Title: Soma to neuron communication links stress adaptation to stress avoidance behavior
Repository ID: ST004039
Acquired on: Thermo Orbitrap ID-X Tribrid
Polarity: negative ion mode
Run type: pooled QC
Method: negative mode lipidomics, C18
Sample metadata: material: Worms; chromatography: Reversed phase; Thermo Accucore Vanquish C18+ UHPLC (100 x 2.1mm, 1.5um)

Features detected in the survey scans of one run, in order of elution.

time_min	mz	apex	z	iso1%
4.92	421.2075	1.4e5	-	-
4.92	345.2279	1.3e5	-	-
4.92	403.1604	9.8e4	-	-
4.92	415.2697	9.8e4	-	-
4.92	483.3321	9.6e4	-	-
4.92	359.2437	7.7e4	-	-
4.92	427.2697	7.2e4	-	-
4.92	459.1868	6.9e4	-	-
4.92	597.4732	6.8e4	-	-
4.92	844.5329	6.4e4	-	-
4.94	489.3429	3.4e5	1	43
4.94	491.3588	2.5e5	-	-
4.94	890.5748	1.9e5	1	33
4.94	277.1292	1.1e5	-	-
4.94	493.2288	9.9e4	-	-
4.94	334.1588	8.5e4	-	-
4.94	297.2070	8.2e4	-	-
4.94	452.1768	7.9e4	-	-
4.94	499.3636	7.6e4	-	-
4.97	445.2544	3.1e5	-	-
4.97	920.5644	2.0e5	1	47
4.97	288.2923	2.0e5	-	-
4.97	403.2335	1.7e5	-	-
4.97	461.3300	1.6e5	-	-
4.97	858.5488	1.5e5	-	-
4.97	457.2085	1.1e5	-	-
4.97	311.1134	9.6e4	-	-
4.97	366.2260	6.7e4	-	-
4.99	281.2607	2.7e5	-	-
4.99	399.3111	1.1e5	-	-
4.99	762.4915	8.1e4	-	-
4.99	331.2125	6.4e4	-	-
4.99	427.3061	6.1e4	-	-
4.99	305.1240	5.5e4	-	-
5.02	478.3299	4.5e5	-	-
5.02	874.5799	1.0e5	-	-
5.02	772.5125	9.7e4	-	-
5.02	455.3375	6.0e4	-	-
5.02	799.4953	5.1e4	-	-
5.02	448.2268	4.8e4	-	-
